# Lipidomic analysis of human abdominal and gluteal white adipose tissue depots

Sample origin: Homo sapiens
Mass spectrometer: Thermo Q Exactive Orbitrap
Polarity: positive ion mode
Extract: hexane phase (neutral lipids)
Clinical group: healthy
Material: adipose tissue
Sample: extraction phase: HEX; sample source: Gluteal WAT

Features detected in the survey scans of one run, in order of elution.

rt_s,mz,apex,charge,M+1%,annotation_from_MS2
1279,923.748,4.0e6,1,57,C57H104KO6+
1281,902.818,3.2e9,1,63,TG 54:3; C57H104O6 [M+NH4]+
1284,603.535,2.0e7,1,44,C39H71O4+
1284,902.938,7.0e6,1,57,
1284,885.793,3.3e6,-,-,C57H104O6 [M+H]+
1287,928.832,8.8e7,1,66,TG 56:4; C59H106O6 [M+NH4]+
1287,902.912,2.1e7,1,61,
1287,902.893,1.8e7,1,58,
1287,902.964,3.1e6,-,-,
1295,876.873,1.1e7,1,66,
1295,859.776,3.4e6,1,63,C55H102O6 [M+H]+
1297,876.803,3.1e9,1,60,TG 52:2; C55H102O6 [M+NH4]+
1297,877.691,4.3e6,-,-,
1297,877.640,2.7e6,-,-,
1300,882.759,1.4e7,1,33,
1300,876.663,3.5e6,1,67,
1300,897.730,2.5e6,1,70,
1302,876.968,2.0e6,-,-,
1305,952.833,2.6e6,1,66,TG 58:6; C61H106O6 [M+NH4]+
1305,911.825,1.7e6,-,-,
1308,850.787,1.9e9,1,59,
1308,577.520,2.2e7,1,39,C37H69O4+
1308,858.791,4.2e6,-,-,
1308,851.680,2.4e6,-,-,
1310,850.702,9.8e6,1,71,
1310,834.761,1.5e6,1,60,
1313,871.715,2.5e6,1,58,
1313,549.489,1.9e6,1,44,
1316,855.742,2.5e7,1,57,
1316,888.801,1.6e7,1,59,TG 53:3; C56H102O6 [M+NH4]+
1316,884.806,5.7e6,1,65,
1316,806.760,2.3e6,1,53,C51H96O5 [M+NH4]+
1318,916.833,9.2e7,1,64,TG 55:3; C58H106O6 [M+NH4]+
1318,881.757,2.5e7,-,-,C55H102O6 [M+Na]+
1318,832.776,6.1e6,1,47,C53H102NO5+
1318,575.504,1.8e6,1,44,
1323,824.771,6.8e8,1,56,
1323,829.726,2.1e7,1,57,
1323,834.792,1.8e7,1,60,C53H100O5 [M+NH4]+
1323,551.504,1.3e7,1,34,
1323,942.848,5.0e6,1,54,TG 57:4; C60H108O6 [M+NH4]+
1323,825.693,2.6e6,-,-,
1323,523.473,1.7e6,1,39,C33H64O5 [M+H-H2O]+
1323,825.709,1.6e6,-,-,
1323,825.840,1.6e6,-,-,
1326,862.786,5.8e7,1,58,TG 51:2; C54H100O6 [M+NH4]+
1326,954.848,2.9e7,1,72,TG 58:5; C61H108O6 [M+NH4]+
1326,914.816,3.6e6,1,83,TG 55:4; C58H104O6 [M+NH4]+
1326,867.745,1.6e6,1,75,
1329,890.817,5.9e8,1,62,TG 53:2; C56H104O6 [M+NH4]+
1329,860.808,1.4e7,1,61,
1329,591.536,2.8e6,1,38,C38H72O5 [M+H-H2O]+
1329,910.822,2.5e6,1,85,
1329,563.540,1.6e6,1,43,
1331,895.772,2.1e7,1,65,C56H104O6 [M+Na]+
1331,919.845,5.4e6,-,-,
1331,980.862,3.1e6,1,82,TG 60:6; C63H110O6 [M+NH4]+
1331,963.759,2.3e6,1,48,
1331,911.748,2.0e6,1,70,C56H104KO6+
1331,846.793,1.9e6,1,63,C54H104NO5+
1334,838.787,8.4e7,1,57,TG 49:0; C52H100O6 [M+NH4]+
1334,808.776,2.2e7,1,56,C51H98O5 [M+NH4]+
1334,874.786,8.9e6,1,62,
1334,848.771,6.3e6,1,54,TG 50:2; C53H98O6 [M+NH4]+
1334,843.743,4.4e6,1,54,
1334,921.788,3.2e6,1,70,
1334,813.732,1.8e6,-,-,
1334,361.222,1.7e6,-,-,Tributyl citrate; C18H32O7 [M+H]+
1337,836.770,1.4e7,1,55,TG 49:1; C52H98O6 [M+NH4]+
1337,952.832,2.6e6,1,72,
1337,822.755,2.5e6,1,66,TG 48:1; C51H96O6 [M+NH4]+
1339,864.802,3.2e8,1,60,TG 51:1; C54H102O6 [M+NH4]+
1339,869.757,1.4e7,1,60,
1339,820.739,1.7e6,-,-,TG 48:2; C51H94O6 [M+NH4]+
1342,930.849,1.1e9,1,64,
1342,951.777,4.0e6,1,66,
1342,1003.793,3.9e6,1,65,
1344,956.863,4.4e7,1,68,TG 58:4; C61H110O6 [M+NH4]+
1344,935.803,4.1e7,1,64,
1344,930.947,6.7e6,1,58,
1344,930.927,3.2e6,-,-,
1344,631.567,2.8e6,1,53,
1344,930.975,2.6e6,-,-,
1344,961.821,1.6e6,1,75,
1347,782.759,4.6e6,1,52,C49H96O5 [M+NH4]+
1347,982.876,3.2e6,1,68,TG 60:5; C63H112O6 [M+NH4]+
1350,886.825,4.7e6,1,64,
1350,912.837,3.7e6,-,-,
1350,848.807,2.0e6,1,46,
1352,977.778,4.6e6,1,58,
1352,925.761,4.3e6,1,66,C57H106KO6+
1355,909.787,5.2e7,1,62,
1355,904.760,1.2e7,1,63,
1358,904.834,2.2e9,1,63,TG 54:2; C57H106O6 [M+NH4]+
1358,905.690,2.1e6,-,-,
1358,909.847,1.9e6,-,-,
1360,904.928,1.3e7,1,59,
1360,904.909,1.2e7,1,58,
1360,605.551,1.0e7,1,46,C39H74O5 [M+H-H2O]+
1360,603.535,6.6e6,1,49,C39H72O5 [M+H-H2O]+
1360,904.954,6.1e6,1,50,
1360,904.980,2.7e6,-,-,
1360,887.805,2.4e6,-,-,
1363,860.808,1.5e7,1,58,
1368,888.838,1.0e7,1,63,
1368,938.853,1.6e6,1,63,
1371,878.819,1.7e9,1,61,TG 52:1; C55H104O6 [M+NH4]+
1371,579.536,5.6e6,1,37,
1373,883.772,4.7e7,1,63,C55H104O6 [M+Na]+
1373,878.909,1.1e7,1,58,
1373,878.729,1.0e7,1,59,
1373,577.520,8.3e6,1,40,C37H69O4+
1373,878.890,6.9e6,-,-,
1373,951.758,4.0e6,1,56,
1373,899.745,3.9e6,1,60,C55H104KO6+
1373,878.960,1.5e6,-,-,
1376,834.791,1.0e7,1,53,C53H100O5 [M+NH4]+
1379,916.832,8.8e6,1,70,TG 55:3; C58H106O6 [M+NH4]+
1379,912.837,1.9e6,1,83,
1382,944.863,9.3e6,1,60,TG 57:3; C60H110O6 [M+NH4]+
1384,862.824,4.6e7,1,61,
1384,867.779,3.5e6,1,58,
1384,563.541,3.2e6,-,-,
1387,852.803,4.5e8,1,58,
1387,983.883,1.6e6,-,-,
1389,918.849,1.1e8,1,63,TG 55:2; C58H108O6 [M+NH4]+
1389,857.758,2.7e7,1,56,
1389,890.816,2.2e7,1,64,TG 53:2; C56H104O6 [M+NH4]+
1389,551.504,3.4e6,1,43,
1389,873.731,2.7e6,1,53,
1389,852.717,2.6e6,1,66,
1389,852.736,1.9e6,1,57,
1389,895.773,1.5e6,1,77,C56H104NaO6+
1392,923.804,7.3e6,1,65,
1392,808.776,2.6e6,1,63,
1397,958.880,1.1e8,1,67,TG 58:3; C61H112O6 [M+NH4]+
1397,836.808,4.5e7,1,57,C53H102O5 [M+NH4]+
1397,866.818,4.2e7,1,61,
1397,963.835,1.0e7,1,68,
1397,841.763,6.7e6,1,54,
1397,871.773,4.1e6,1,84,
1397,537.524,2.1e6,1,30,
1397,819.781,1.5e6,1,63,
1400,984.896,1.6e7,1,71,TG 60:4; C63H114O6 [M+NH4]+
1400,989.851,1.8e6,1,61,
1403,892.834,1.4e8,1,62,TG 53:1; C56H106O6 [M+NH4]+
1403,897.789,1.7e7,1,67,C56H106O6 [M+Na]+
1403,864.801,1.3e7,1,59,TG 51:1; C54H102O6 [M+NH4]+
1403,913.763,2.0e6,1,59,C56H106KO6+
1408,850.824,2.0e6,1,56,
1410,815.748,1.9e6,1,48,
1410,901.806,1.9e6,-,-,
1410,846.756,1.8e6,-,-,TG 50:3; C53H96O6 [M+NH4]+
1410,940.869,1.6e6,1,74,
1413,810.791,1.0e7,1,56,
1416,932.769,4.0e6,1,63,
1416,932.789,3.4e6,1,67,
1416,1005.808,2.6e6,1,73,
1418,932.866,5.6e8,1,64,TG 56:2; C59H110O6 [M+NH4]+
1418,937.819,4.9e7,1,65,
1418,953.793,5.5e6,1,62,
1418,962.898,1.8e6,-,-,
1421,888.840,6.5e6,1,63,
1421,932.944,1.5e6,-,-,
1424,972.895,6.7e6,1,66,TG 59:3; C62H114O6 [M+NH4]+
1424,916.871,2.8e6,1,64,
1432,906.850,7.7e8,1,63,TG 54:1; C57H108O6 [M+NH4]+
1432,911.804,5.5e7,1,61,
1432,927.777,4.9e6,1,63,C57H108KO6+
1432,605.551,4.8e6,1,44,C39H74O5 [M+H-H2O]+
1432,979.791,3.9e6,1,65,
1432,607.567,1.6e6,1,41,
1437,862.824,5.0e6,1,61,
1445,946.880,1.9e7,1,65,TG 57:2; C60H112O6 [M+NH4]+
1445,890.855,1.7e7,1,63,
1445,895.810,4.5e6,1,62,
1445,951.835,3.3e6,1,65,
1448,918.847,3.4e6,1,63,TG 55:2; C58H108O6 [M+NH4]+
1448,974.908,1.9e6,1,60,
1450,880.834,1.5e8,1,61,TG 52:0; C55H106O6 [M+NH4]+
1450,986.912,3.0e7,1,66,TG 60:3; C63H116O6 [M+NH4]+
1450,885.789,2.6e7,1,63,C55H106NaO6+
1450,991.867,4.9e6,1,68,C63H116NaO6+
1450,901.762,3.1e6,1,53,
1450,1012.927,2.3e6,1,76,TG 62:4; C65H118O6 [M+NH4]+
1456,864.840,1.6e7,1,61,
1456,894.849,1.1e7,1,61,TG 53:0; C56H108O6 [M+NH4]+
1456,899.804,2.4e6,-,-,
1458,920.865,2.3e7,1,64,TG 55:1; C58H110O6 [M+NH4]+
1458,869.795,6.5e6,1,60,
1461,925.820,5.6e6,1,67,C58H110NaO6+
1464,892.832,4.2e6,1,61,TG 53:1; C56H106O6 [M+NH4]+
1467,881.758,2.0e6,1,57,C55H102O6 [M+Na]+
1472,960.896,1.1e8,1,67,TG 58:2; C61H114O6 [M+NH4]+
1472,965.850,2.5e7,1,67,C61H114O6 [M+Na]+
1472,981.824,3.5e6,1,68,
1475,986.911,1.9e7,1,70,TG 60:3; C63H116O6 [M+NH4]+
1475,991.866,5.0e6,1,71,C63H116NaO6+
1475,838.823,4.1e6,1,54,C53H108NO5+
1475,843.778,1.8e6,1,60,
